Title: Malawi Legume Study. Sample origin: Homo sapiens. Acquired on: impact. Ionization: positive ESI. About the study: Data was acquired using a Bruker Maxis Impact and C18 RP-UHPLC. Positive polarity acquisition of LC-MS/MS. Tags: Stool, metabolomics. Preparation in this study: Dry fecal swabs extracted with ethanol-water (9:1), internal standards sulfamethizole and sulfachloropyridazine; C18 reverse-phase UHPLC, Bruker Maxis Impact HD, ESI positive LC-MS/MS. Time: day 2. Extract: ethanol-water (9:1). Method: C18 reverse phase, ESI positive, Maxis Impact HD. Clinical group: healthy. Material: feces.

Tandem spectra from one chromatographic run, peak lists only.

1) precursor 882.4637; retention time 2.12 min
data <- data.frame(peak_mz = c(121.091, 173.130, 181.093, 187.108, 199.106, 201.125, 204.089, 227.143, 263.134, 278.142, 300.150, 330.169, 355.191, 367.198, 368.205, 427.218, 553.285, 554.305, 571.041, 678.349, 696.359, 882.455),
  height = c(15, 26, 11, 100, 12, 26, 26, 10, 16, 13, 11, 14, 30, 31, 13, 15, 21, 14, 14, 16, 12, 62))

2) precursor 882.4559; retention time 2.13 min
data <- data.frame(peak_mz = c(171.110, 173.129, 181.099, 187.109, 199.109, 227.105, 259.145, 310.140, 330.162, 355.196, 356.178, 356.210, 358.202, 369.218, 457.246, 464.251, 528.269, 553.304, 682.331, 696.355, 758.764, 882.455),
  height = c(8, 26, 19, 100, 10, 10, 11, 10, 27, 51, 8, 10, 12, 11, 9, 10, 20, 26, 10, 12, 8, 87))

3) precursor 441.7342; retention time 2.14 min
data <- data.frame(peak_mz = c(75.042, 115.090, 116.075, 129.103, 158.993, 171.008, 172.961, 175.030, 187.108, 196.096, 203.068, 203.145, 213.130, 217.119, 263.044, 329.157, 341.674, 365.134, 397.219, 404.166, 413.284, 419.732),
  height = c(10, 9, 8, 9, 9, 9, 8, 9, 82, 8, 8, 8, 8, 100, 8, 9, 9, 8, 10, 9, 12, 11))

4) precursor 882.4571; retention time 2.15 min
data <- data.frame(peak_mz = c(169.097, 173.129, 181.101, 187.107, 201.124, 238.097, 245.101, 252.131, 328.147, 355.196, 356.203, 367.195, 368.138, 410.206, 528.272, 553.301, 554.289, 664.177, 697.359, 713.684, 734.664, 882.459),
  height = c(9, 27, 13, 47, 13, 8, 7, 8, 11, 39, 17, 24, 7, 7, 12, 28, 18, 8, 8, 7, 8, 100))

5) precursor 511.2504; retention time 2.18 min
data <- data.frame(peak_mz = c(91.037, 126.056, 127.053, 138.057, 144.064, 168.067, 171.112, 186.079, 187.079, 187.110, 197.126, 199.108, 204.089, 217.118, 282.996, 283.195, 288.163, 300.158, 301.091, 385.205, 418.420, 466.887),
  height = c(18, 32, 9, 28, 15, 16, 13, 47, 14, 22, 9, 16, 100, 28, 11, 8, 20, 8, 8, 31, 9, 8))

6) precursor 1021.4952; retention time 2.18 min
data <- data.frame(peak_mz = c(126.051, 204.084, 288.123, 288.161, 366.135, 385.208, 386.213, 416.971, 433.458, 486.239, 531.633, 554.068, 656.348, 657.213, 657.364, 668.125, 810.132, 859.406, 890.414, 970.220, 1000.466, 1021.493),
  height = c(8, 8, 11, 15, 9, 100, 11, 11, 8, 14, 10, 7, 20, 11, 22, 9, 8, 9, 8, 8, 8, 30))

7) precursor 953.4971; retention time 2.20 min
data <- data.frame(peak_mz = c(168.061, 169.097, 181.093, 187.108, 199.102, 204.085, 258.161, 272.156, 274.145, 296.148, 337.102, 355.200, 356.206, 371.187, 411.185, 428.224, 553.302, 600.310, 749.369, 767.405, 768.396, 953.493),
  height = c(8, 10, 9, 32, 9, 11, 9, 11, 10, 8, 11, 35, 15, 10, 9, 8, 24, 12, 8, 11, 12, 100))

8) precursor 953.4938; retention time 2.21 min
data <- data.frame(peak_mz = c(168.062, 171.114, 181.095, 187.107, 199.106, 226.153, 252.131, 270.152, 355.198, 367.201, 402.208, 507.971, 553.251, 553.303, 554.305, 599.307, 682.346, 730.498, 767.399, 781.422, 919.275, 953.495),
  height = c(7, 8, 10, 65, 8, 7, 8, 12, 48, 14, 7, 11, 8, 24, 13, 11, 9, 7, 13, 7, 7, 100))

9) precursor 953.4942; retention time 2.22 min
data <- data.frame(peak_mz = c(138.060, 187.104, 197.126, 204.088, 229.118, 327.123, 355.195, 408.171, 448.870, 465.188, 489.209, 554.309, 555.302, 581.290, 614.554, 627.356, 684.244, 710.564, 767.405, 834.385, 901.798, 953.485),
  height = c(22, 18, 11, 12, 13, 13, 12, 12, 11, 11, 11, 16, 11, 12, 11, 10, 13, 11, 10, 12, 10, 100))

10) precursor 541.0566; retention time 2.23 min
data <- data.frame(peak_mz = c(138.055, 144.063, 145.049, 147.116, 155.988, 156.013, 178.051, 243.082, 266.038, 266.152, 271.032, 271.986, 272.036, 273.028, 299.073, 342.160, 405.180, 406.140, 429.043, 465.806, 511.403, 539.273),
  height = c(5, 5, 5, 5, 6, 58, 5, 5, 5, 5, 100, 5, 22, 16, 5, 5, 6, 5, 5, 5, 5, 6))

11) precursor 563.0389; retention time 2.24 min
data <- data.frame(peak_mz = c(126.052, 144.054, 168.067, 210.086, 213.099, 266.085, 271.032, 283.965, 291.166, 293.013, 293.165, 294.022, 295.014, 295.059, 311.023, 341.706, 342.972, 387.926, 415.072, 449.068, 453.914, 486.193),
  height = c(5, 5, 9, 8, 5, 5, 14, 5, 5, 100, 7, 13, 10, 5, 7, 6, 6, 5, 6, 5, 6, 5))

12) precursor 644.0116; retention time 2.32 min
data <- data.frame(peak_mz = c(75.043, 126.060, 147.046, 197.081, 222.027, 245.998, 249.109, 255.116, 272.054, 311.135, 314.168, 359.012, 412.440, 432.500, 453.105, 480.922, 525.903, 526.226, 534.541, 618.087, 641.006, 644.015),
  height = c(9, 11, 8, 7, 7, 8, 9, 8, 9, 9, 11, 7, 9, 7, 7, 13, 10, 10, 8, 8, 20, 100))

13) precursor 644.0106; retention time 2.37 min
data <- data.frame(peak_mz = c(126.056, 130.087, 154.084, 157.098, 171.113, 173.132, 203.107, 204.088, 215.138, 229.125, 237.128, 326.246, 327.145, 342.061, 422.974, 424.507, 487.199, 591.010, 594.718, 628.070, 641.499, 644.011),
  height = c(18, 9, 9, 16, 13, 13, 10, 9, 17, 10, 10, 10, 9, 10, 9, 9, 9, 9, 10, 9, 12, 100))

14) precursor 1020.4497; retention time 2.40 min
data <- data.frame(peak_mz = c(126.057, 186.076, 194.816, 204.088, 213.122, 273.132, 274.138, 301.131, 371.194, 402.173, 442.192, 463.195, 504.246, 565.775, 671.297, 685.518, 710.359, 718.735, 874.400, 875.411, 1017.970, 1020.455),
  height = c(19, 9, 9, 16, 43, 16, 12, 19, 7, 9, 9, 7, 8, 7, 14, 8, 8, 8, 20, 12, 10, 100))

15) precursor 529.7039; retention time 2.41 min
data <- data.frame(peak_mz = c(86.100, 116.048, 132.072, 168.104, 204.089, 217.063, 293.139, 311.091, 327.125, 339.133, 349.125, 350.130, 396.659, 408.145, 427.150, 456.669, 457.172, 457.667, 458.190, 486.258, 508.083, 529.704),
  height = c(11, 12, 11, 11, 15, 14, 11, 13, 11, 12, 11, 12, 17, 18, 18, 100, 38, 28, 14, 11, 12, 75))

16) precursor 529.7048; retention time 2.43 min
data <- data.frame(peak_mz = c(75.044, 210.063, 216.035, 248.070, 261.098, 286.083, 315.939, 327.207, 344.964, 355.139, 396.653, 399.132, 408.167, 409.149, 433.192, 447.157, 452.996, 456.676, 457.176, 457.685, 512.585, 529.705),
  height = c(12, 9, 7, 7, 8, 9, 9, 10, 7, 9, 14, 7, 16, 10, 9, 9, 8, 100, 61, 19, 9, 79))

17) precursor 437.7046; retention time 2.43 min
data <- data.frame(peak_mz = c(110.054, 116.069, 126.057, 131.081, 143.062, 153.993, 173.084, 186.079, 200.023, 204.094, 213.122, 236.075, 248.140, 265.120, 268.023, 291.112, 309.180, 315.662, 320.137, 340.170, 375.168, 382.079),
  height = c(34, 57, 100, 46, 35, 34, 39, 41, 35, 35, 67, 35, 39, 39, 54, 37, 38, 41, 37, 39, 46, 51))

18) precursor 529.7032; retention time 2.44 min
data <- data.frame(peak_mz = c(97.870, 232.089, 240.081, 279.046, 306.122, 343.088, 348.135, 349.133, 349.165, 354.118, 391.830, 397.652, 400.014, 408.145, 408.652, 438.714, 447.671, 456.673, 457.172, 457.674, 458.154, 529.704),
  height = c(16, 11, 9, 10, 9, 11, 11, 10, 10, 14, 9, 11, 10, 14, 9, 11, 18, 76, 20, 21, 11, 100))

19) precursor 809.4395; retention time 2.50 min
data <- data.frame(peak_mz = c(126.056, 171.115, 187.046, 199.106, 204.079, 215.143, 229.110, 245.146, 286.183, 339.202, 341.199, 367.205, 383.229, 401.180, 426.237, 484.968, 512.673, 551.196, 581.330, 606.629, 763.007, 809.441),
  height = c(17, 16, 15, 33, 18, 40, 10, 11, 10, 15, 11, 30, 44, 14, 13, 12, 10, 10, 25, 10, 13, 100))

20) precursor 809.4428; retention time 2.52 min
data <- data.frame(peak_mz = c(181.096, 186.076, 199.113, 204.064, 215.141, 216.144, 227.100, 278.147, 314.193, 340.219, 356.070, 367.193, 371.207, 385.106, 413.247, 436.328, 484.506, 492.068, 581.337, 644.019, 645.914, 809.440),
  height = c(21, 15, 17, 9, 91, 29, 10, 12, 11, 14, 11, 18, 10, 10, 10, 10, 10, 10, 12, 14, 10, 100))

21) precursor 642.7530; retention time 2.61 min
data <- data.frame(peak_mz = c(127.040, 130.069, 199.107, 213.123, 356.070, 390.743, 392.401, 405.129, 459.687, 468.160, 477.546, 508.025, 510.522, 521.201, 531.203, 534.249, 552.203, 560.924, 581.692, 602.021, 602.285, 637.982),
  height = c(58, 66, 86, 58, 62, 56, 54, 60, 68, 58, 82, 54, 64, 68, 72, 54, 64, 56, 58, 100, 62, 54))

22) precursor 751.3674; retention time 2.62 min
data <- data.frame(peak_mz = c(126.055, 138.057, 139.067, 153.106, 168.067, 181.097, 204.084, 282.067, 366.140, 428.932, 496.667, 527.979, 545.295, 546.290, 547.003, 557.482, 590.198, 603.822, 624.386, 629.645, 666.862, 722.259),
  height = c(18, 100, 12, 13, 41, 14, 35, 11, 68, 11, 12, 13, 66, 26, 11, 15, 11, 15, 14, 11, 11, 12))

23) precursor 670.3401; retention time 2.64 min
data <- data.frame(peak_mz = c(126.054, 168.070, 186.073, 201.935, 204.087, 205.097, 217.120, 224.101, 294.181, 309.194, 312.193, 424.897, 508.318, 510.463, 544.769, 545.299, 560.534, 561.462, 566.772, 579.142, 622.022, 623.024),
  height = c(20, 11, 10, 8, 100, 18, 10, 9, 21, 8, 8, 8, 8, 8, 8, 10, 9, 9, 9, 10, 19, 8))

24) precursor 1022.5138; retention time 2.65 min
data <- data.frame(peak_mz = c(127.057, 194.126, 195.111, 245.155, 270.101, 294.176, 295.181, 342.203, 343.200, 388.207, 414.271, 444.715, 476.989, 506.282, 635.388, 681.325, 682.321, 712.839, 738.025, 864.250, 873.874, 1022.519),
  height = c(11, 10, 14, 12, 12, 20, 12, 85, 18, 12, 10, 15, 10, 10, 20, 21, 10, 11, 12, 16, 15, 100))

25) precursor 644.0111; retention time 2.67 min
data <- data.frame(peak_mz = c(207.122, 213.126, 225.050, 264.173, 293.061, 309.182, 333.117, 335.075, 336.988, 375.945, 377.081, 383.735, 391.185, 393.952, 405.998, 528.242, 570.204, 583.618, 617.403, 622.016, 641.001, 644.017),
  height = c(6, 10, 7, 6, 7, 8, 6, 6, 6, 8, 7, 9, 9, 6, 6, 7, 6, 6, 6, 7, 12, 100))

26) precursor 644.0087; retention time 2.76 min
data <- data.frame(peak_mz = c(84.049, 136.075, 171.946, 204.085, 227.117, 258.083, 265.990, 273.015, 316.942, 356.903, 388.087, 389.209, 491.099, 516.281, 520.083, 573.230, 595.313, 641.024, 641.248, 642.141, 642.237, 644.008),
  height = c(10, 9, 9, 21, 10, 9, 15, 10, 10, 12, 12, 10, 10, 13, 12, 10, 10, 10, 15, 10, 15, 100))

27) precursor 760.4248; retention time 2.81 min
data <- data.frame(peak_mz = c(140.073, 169.132, 186.082, 197.128, 217.114, 296.196, 346.184, 417.254, 443.272, 446.255, 474.814, 512.301, 516.318, 544.307, 545.309, 564.992, 610.806, 615.990, 645.303, 680.395, 683.582, 760.421),
  height = c(16, 26, 20, 36, 34, 34, 21, 26, 14, 13, 11, 16, 19, 35, 13, 12, 13, 15, 17, 12, 13, 100))

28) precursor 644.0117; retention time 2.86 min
data <- data.frame(peak_mz = c(127.057, 136.065, 155.081, 161.136, 188.111, 188.959, 209.941, 250.110, 277.028, 290.941, 307.954, 328.097, 368.133, 371.160, 429.662, 439.983, 465.237, 490.023, 585.241, 604.532, 621.967, 644.011),
  height = c(7, 10, 7, 9, 11, 7, 12, 8, 9, 9, 7, 9, 9, 7, 7, 7, 7, 8, 8, 8, 7, 100))

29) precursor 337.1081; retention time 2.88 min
data <- data.frame(peak_mz = c(83.050, 84.081, 112.077, 120.092, 124.081, 143.121, 168.065, 174.059, 201.069, 212.957, 223.107, 233.174, 238.990, 240.140, 261.156, 300.149, 300.359, 316.888, 318.210, 335.099, 335.201, 337.105),
  height = c(6, 5, 5, 12, 5, 6, 5, 5, 5, 5, 8, 11, 6, 6, 9, 5, 7, 5, 5, 6, 8, 100))

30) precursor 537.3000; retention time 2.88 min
data <- data.frame(peak_mz = c(147.048, 171.151, 175.024, 204.101, 247.996, 263.104, 271.201, 275.170, 279.096, 314.873, 316.062, 321.138, 324.882, 370.923, 375.085, 402.491, 423.953, 445.219, 446.411, 448.091, 451.054, 537.306),
  height = c(19, 28, 9, 21, 10, 12, 13, 15, 12, 12, 11, 11, 12, 11, 11, 9, 12, 11, 10, 13, 10, 100))

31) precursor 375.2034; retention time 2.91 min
data <- data.frame(peak_mz = c(140.922, 149.102, 158.090, 209.032, 242.116, 247.040, 253.140, 263.140, 267.122, 268.134, 274.893, 276.101, 276.728, 292.953, 299.122, 306.120, 313.676, 331.225, 340.015, 354.227, 356.104, 375.200),
  height = c(10, 9, 10, 12, 9, 10, 10, 9, 9, 13, 9, 12, 10, 10, 16, 9, 9, 12, 12, 10, 11, 100))

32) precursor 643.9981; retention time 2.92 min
data <- data.frame(peak_mz = c(167.025, 193.089, 226.121, 229.079, 240.984, 243.949, 262.040, 270.990, 367.426, 370.139, 373.120, 379.038, 385.654, 399.993, 449.469, 470.449, 488.201, 506.198, 525.232, 559.343, 583.022, 640.005),
  height = c(58, 67, 82, 67, 58, 73, 62, 64, 100, 76, 89, 64, 78, 58, 62, 60, 56, 76, 84, 89, 76, 73))

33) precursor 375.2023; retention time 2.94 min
data <- data.frame(peak_mz = c(148.077, 159.125, 162.093, 170.060, 175.027, 180.107, 203.031, 247.145, 268.125, 269.054, 279.268, 296.004, 301.155, 324.206, 329.162, 330.206, 337.121, 340.900, 345.149, 349.006, 373.156, 375.201),
  height = c(8, 10, 8, 7, 8, 8, 8, 7, 15, 8, 10, 8, 13, 8, 22, 12, 10, 11, 7, 10, 10, 100))

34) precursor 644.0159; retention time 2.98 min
data <- data.frame(peak_mz = c(229.158, 251.928, 267.985, 308.877, 325.998, 332.112, 332.241, 333.162, 337.178, 353.915, 455.555, 464.728, 480.743, 539.544, 544.136, 581.306, 598.475, 601.931, 602.028, 641.285, 641.521, 644.010),
  height = c(6, 10, 7, 7, 7, 7, 7, 10, 7, 7, 8, 7, 6, 7, 7, 11, 8, 10, 7, 7, 8, 100))

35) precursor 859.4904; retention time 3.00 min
data <- data.frame(peak_mz = c(141.098, 168.069, 169.134, 197.127, 217.120, 230.126, 232.098, 266.173, 268.209, 296.187, 298.185, 348.192, 397.244, 496.310, 544.308, 566.977, 603.541, 622.025, 625.367, 644.387, 857.968, 859.487),
  height = c(12, 13, 32, 36, 26, 15, 12, 16, 11, 20, 18, 15, 12, 10, 23, 12, 11, 11, 17, 25, 15, 100))

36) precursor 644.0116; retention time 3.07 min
data <- data.frame(peak_mz = c(93.065, 139.056, 185.162, 198.128, 230.087, 244.131, 360.071, 371.174, 401.148, 421.029, 444.830, 516.088, 540.198, 547.564, 553.026, 560.449, 583.620, 585.459, 602.025, 615.222, 641.326, 644.013),
  height = c(7, 8, 8, 11, 9, 9, 12, 8, 8, 8, 10, 9, 11, 9, 8, 9, 11, 8, 17, 8, 8, 100))

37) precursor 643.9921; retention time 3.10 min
data <- data.frame(peak_mz = c(167.072, 199.114, 201.073, 249.071, 261.070, 331.217, 354.216, 410.895, 415.980, 432.181, 437.508, 464.781, 471.323, 474.523, 522.094, 564.281, 582.965, 603.249, 605.952, 641.003, 641.494, 642.260),
  height = c(52, 48, 47, 77, 50, 58, 45, 53, 61, 55, 81, 55, 48, 45, 89, 65, 47, 52, 50, 100, 45, 69))

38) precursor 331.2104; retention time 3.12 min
data <- data.frame(peak_mz = c(94.033, 139.015, 142.088, 149.060, 150.065, 154.991, 162.130, 185.165, 212.107, 227.113, 229.200, 244.114, 258.154, 263.996, 265.210, 284.983, 291.148, 305.145, 327.182, 329.193, 329.228, 331.207),
  height = c(7, 8, 9, 24, 8, 9, 7, 7, 12, 12, 14, 10, 9, 11, 8, 7, 8, 7, 7, 14, 13, 100))

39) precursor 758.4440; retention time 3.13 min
data <- data.frame(peak_mz = c(140.062, 169.139, 171.114, 197.124, 220.101, 247.154, 285.133, 296.194, 297.192, 315.170, 397.251, 411.264, 412.252, 498.340, 526.295, 544.318, 625.424, 626.369, 643.376, 644.385, 651.039, 758.452),
  height = c(9, 17, 9, 34, 9, 9, 11, 12, 9, 12, 12, 19, 9, 10, 9, 12, 9, 10, 34, 20, 11, 100))

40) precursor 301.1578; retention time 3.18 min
data <- data.frame(peak_mz = c(120.079, 121.022, 122.057, 124.075, 127.019, 136.074, 137.057, 144.107, 149.131, 163.972, 180.103, 181.107, 212.129, 219.115, 246.135, 253.058, 256.098, 262.938, 281.218, 282.124, 284.102, 301.156),
  height = c(9, 7, 11, 6, 7, 7, 5, 4, 4, 6, 100, 6, 7, 5, 6, 6, 8, 5, 6, 6, 5, 15))

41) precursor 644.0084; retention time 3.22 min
data <- data.frame(peak_mz = c(185.018, 278.960, 283.119, 291.059, 335.667, 351.961, 402.977, 403.769, 416.100, 447.120, 457.195, 521.705, 527.172, 582.000, 582.752, 602.028, 602.935, 612.038, 612.207, 640.994, 641.449, 644.009),
  height = c(9, 11, 12, 9, 14, 9, 9, 11, 9, 9, 10, 9, 9, 9, 10, 11, 9, 11, 11, 13, 9, 100))

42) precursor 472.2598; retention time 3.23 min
data <- data.frame(peak_mz = c(80.085, 115.086, 120.084, 133.089, 166.097, 190.958, 199.011, 221.987, 245.068, 310.101, 382.670, 396.881, 406.906, 416.051, 426.990, 451.251, 452.899, 469.217, 469.254, 469.702, 470.266, 472.258),
  height = c(6, 7, 5, 9, 5, 6, 5, 6, 5, 5, 6, 5, 6, 6, 6, 5, 9, 5, 16, 6, 8, 100))

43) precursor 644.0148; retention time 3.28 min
data <- data.frame(peak_mz = c(211.177, 250.149, 289.138, 327.077, 359.122, 383.192, 403.090, 403.706, 423.054, 443.102, 446.174, 475.152, 489.576, 508.285, 556.289, 588.520, 601.212, 602.038, 641.256, 642.380, 642.415, 644.009),
  height = c(11, 15, 9, 9, 17, 9, 11, 12, 10, 10, 12, 9, 14, 9, 10, 14, 11, 10, 9, 13, 25, 100))

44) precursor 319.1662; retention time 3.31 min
data <- data.frame(peak_mz = c(136.076, 138.086, 148.076, 149.079, 166.088, 167.092, 173.938, 176.075, 194.083, 195.083, 229.083, 231.145, 256.097, 273.163, 274.104, 274.915, 275.149, 294.110, 301.154, 302.106, 302.157, 319.170),
  height = c(10, 10, 45, 11, 100, 8, 9, 13, 61, 10, 9, 13, 13, 15, 10, 8, 8, 10, 40, 17, 8, 60))

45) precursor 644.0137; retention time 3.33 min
data <- data.frame(peak_mz = c(159.074, 162.105, 171.116, 179.109, 246.143, 282.174, 341.010, 353.170, 408.054, 450.446, 509.232, 511.145, 545.432, 558.815, 568.481, 598.560, 601.850, 602.025, 623.308, 626.189, 641.007, 644.014),
  height = c(12, 9, 10, 13, 10, 9, 10, 10, 10, 10, 9, 11, 10, 9, 11, 9, 11, 10, 11, 10, 12, 100))

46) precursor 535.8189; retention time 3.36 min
data <- data.frame(peak_mz = c(90.065, 126.028, 133.085, 188.101, 189.011, 196.155, 254.151, 293.231, 344.038, 365.189, 400.139, 427.197, 438.263, 445.988, 450.667, 469.315, 494.183, 501.338, 512.176, 527.805, 528.306, 533.189),
  height = c(73, 36, 100, 34, 38, 34, 34, 42, 40, 39, 34, 35, 62, 41, 45, 39, 41, 36, 39, 51, 41, 44))

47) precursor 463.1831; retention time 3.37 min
data <- data.frame(peak_mz = c(93.068, 127.003, 169.139, 183.077, 226.195, 253.160, 257.048, 261.968, 271.155, 299.146, 326.047, 337.807, 344.179, 353.099, 355.209, 378.676, 391.156, 404.655, 405.490, 443.170, 443.920, 463.184),
  height = c(3, 4, 3, 3, 3, 4, 3, 3, 3, 3, 3, 3, 3, 3, 3, 3, 3, 4, 3, 3, 3, 100))

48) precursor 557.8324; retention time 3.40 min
data <- data.frame(peak_mz = c(89.060, 155.108, 177.128, 188.103, 207.110, 213.097, 221.138, 231.094, 232.127, 315.129, 323.173, 342.197, 363.132, 375.188, 395.122, 432.135, 432.450, 497.048, 538.672, 549.269, 555.139, 555.361),
  height = c(83, 45, 43, 100, 55, 45, 55, 43, 68, 43, 46, 65, 52, 46, 42, 42, 54, 43, 42, 54, 42, 75))

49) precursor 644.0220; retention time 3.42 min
data <- data.frame(peak_mz = c(158.074, 171.002, 173.013, 186.094, 232.953, 242.068, 311.857, 320.198, 332.014, 369.137, 378.428, 414.332, 415.332, 426.084, 437.041, 466.182, 510.688, 518.028, 588.973, 641.034, 642.200, 642.364),
  height = c(67, 67, 59, 59, 65, 61, 69, 61, 80, 65, 65, 59, 61, 67, 59, 71, 61, 63, 100, 84, 76, 92))

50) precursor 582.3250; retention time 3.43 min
data <- data.frame(peak_mz = c(89.062, 133.089, 138.059, 144.069, 166.091, 176.014, 188.098, 205.164, 221.146, 232.118, 274.789, 363.179, 405.155, 435.022, 441.489, 452.991, 540.234, 546.212, 579.839, 580.345, 580.690, 582.324),
  height = c(11, 4, 4, 5, 7, 4, 4, 5, 5, 4, 4, 4, 4, 5, 5, 5, 6, 4, 6, 6, 5, 100))

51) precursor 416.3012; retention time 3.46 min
data <- data.frame(peak_mz = c(99.988, 136.081, 162.142, 174.138, 182.116, 227.116, 237.182, 256.128, 270.028, 272.120, 289.172, 310.043, 317.011, 326.085, 327.095, 354.076, 372.097, 378.924, 382.099, 390.982, 413.398, 416.297),
  height = c(7, 13, 7, 7, 7, 7, 7, 10, 8, 9, 7, 10, 7, 7, 8, 7, 7, 7, 7, 7, 8, 100))

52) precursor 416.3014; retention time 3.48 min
data <- data.frame(peak_mz = c(107.084, 121.101, 173.131, 180.105, 183.074, 198.002, 199.099, 222.110, 239.114, 277.191, 294.144, 299.134, 314.167, 324.134, 354.985, 355.216, 360.059, 371.307, 399.085, 413.959, 414.283, 416.301),
  height = c(7, 7, 8, 14, 11, 7, 9, 7, 10, 9, 9, 7, 7, 7, 11, 8, 7, 9, 9, 8, 10, 100))

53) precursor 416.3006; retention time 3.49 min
data <- data.frame(peak_mz = c(85.064, 125.061, 130.062, 133.068, 144.074, 152.144, 166.101, 205.101, 208.968, 225.105, 233.101, 239.157, 253.956, 273.107, 300.964, 302.873, 332.011, 366.107, 371.074, 384.196, 407.027, 416.302),
  height = c(8, 11, 8, 8, 14, 12, 12, 10, 10, 18, 8, 9, 10, 12, 10, 9, 13, 11, 9, 9, 10, 100))

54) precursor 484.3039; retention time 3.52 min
data <- data.frame(peak_mz = c(102.063, 129.021, 129.110, 137.099, 185.045, 218.121, 271.997, 301.114, 326.092, 342.126, 347.209, 359.160, 365.898, 391.164, 418.671, 444.096, 446.154, 454.059, 464.315, 465.181, 471.485, 484.308),
  height = c(9, 6, 5, 6, 6, 7, 6, 5, 5, 6, 5, 12, 5, 6, 6, 6, 8, 6, 5, 12, 6, 100))

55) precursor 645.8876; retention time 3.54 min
data <- data.frame(peak_mz = c(83.025, 89.062, 144.067, 172.121, 177.113, 273.169, 299.069, 315.004, 346.075, 359.363, 362.807, 378.987, 382.042, 502.720, 504.508, 507.058, 519.859, 584.232, 623.034, 638.365, 644.008, 645.882),
  height = c(10, 8, 11, 9, 10, 12, 8, 11, 8, 10, 9, 9, 8, 12, 11, 14, 10, 8, 8, 9, 100, 26))

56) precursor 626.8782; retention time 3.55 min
data <- data.frame(peak_mz = c(89.060, 182.974, 199.129, 204.084, 204.985, 207.122, 225.100, 270.934, 287.960, 289.933, 309.950, 329.961, 392.984, 415.985, 420.140, 456.989, 485.166, 559.016, 560.027, 623.032, 624.035, 625.037),
  height = c(12, 10, 30, 10, 12, 13, 10, 11, 12, 11, 11, 10, 10, 11, 10, 16, 11, 12, 21, 68, 100, 17))

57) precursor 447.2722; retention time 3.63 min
data <- data.frame(peak_mz = c(109.106, 151.082, 155.103, 170.107, 172.118, 183.075, 184.100, 189.123, 217.060, 237.852, 263.118, 304.072, 337.113, 345.996, 347.147, 353.312, 378.982, 430.012, 430.411, 445.221, 445.312, 447.274),
  height = c(7, 8, 8, 7, 9, 8, 8, 8, 9, 8, 8, 9, 8, 8, 9, 10, 8, 8, 9, 8, 11, 100))

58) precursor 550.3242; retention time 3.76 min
data <- data.frame(peak_mz = c(89.058, 102.070, 124.083, 133.086, 136.007, 142.093, 155.101, 164.107, 177.111, 189.097, 199.130, 221.143, 244.151, 285.824, 397.305, 406.760, 411.253, 485.165, 496.256, 547.352, 547.373, 548.357),
  height = c(85, 9, 29, 100, 10, 9, 25, 28, 75, 12, 20, 23, 14, 11, 12, 10, 12, 10, 12, 17, 20, 21))

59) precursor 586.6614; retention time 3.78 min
data <- data.frame(peak_mz = c(163.126, 180.101, 211.120, 232.129, 250.801, 256.108, 269.131, 276.170, 304.114, 309.140, 343.166, 344.168, 353.251, 462.208, 464.221, 507.282, 510.014, 534.570, 558.036, 561.959, 584.987, 586.662),
  height = c(5, 6, 10, 6, 7, 5, 5, 6, 9, 5, 100, 13, 5, 5, 6, 5, 5, 5, 7, 6, 9, 55))

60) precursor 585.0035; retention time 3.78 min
data <- data.frame(peak_mz = c(133.086, 164.069, 166.088, 177.116, 180.097, 188.104, 211.125, 225.140, 254.148, 279.813, 309.177, 310.126, 343.166, 344.171, 409.268, 449.169, 463.251, 464.219, 465.235, 489.370, 579.335, 584.995),
  height = c(17, 16, 22, 20, 12, 20, 14, 15, 17, 11, 14, 10, 100, 16, 10, 13, 15, 13, 12, 10, 10, 39))

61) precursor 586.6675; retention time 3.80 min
data <- data.frame(peak_mz = c(89.059, 133.086, 144.078, 164.114, 175.099, 177.111, 188.104, 211.123, 246.886, 269.128, 276.168, 279.827, 299.137, 343.165, 344.168, 345.164, 411.983, 426.181, 464.217, 583.275, 584.650, 584.973),
  height = c(22, 30, 17, 8, 6, 16, 9, 11, 6, 5, 5, 5, 6, 100, 25, 6, 7, 5, 11, 6, 15, 6))

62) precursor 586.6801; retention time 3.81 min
data <- data.frame(peak_mz = c(80.055, 87.043, 89.062, 133.084, 177.112, 190.124, 197.088, 201.110, 210.120, 211.115, 221.149, 249.138, 254.141, 258.168, 298.174, 343.170, 344.169, 347.075, 420.229, 464.220, 485.369, 514.168),
  height = c(13, 7, 26, 35, 13, 9, 6, 8, 9, 7, 13, 7, 9, 9, 7, 100, 19, 7, 7, 11, 7, 7))

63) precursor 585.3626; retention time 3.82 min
data <- data.frame(peak_mz = c(89.060, 133.084, 146.093, 155.096, 166.033, 166.091, 211.128, 221.139, 232.131, 270.134, 343.166, 384.143, 437.230, 464.214, 465.234, 480.250, 485.368, 502.671, 504.608, 524.253, 582.354, 583.287),
  height = c(27, 10, 10, 11, 10, 13, 15, 19, 14, 10, 100, 11, 13, 19, 10, 9, 10, 11, 10, 10, 14, 11))
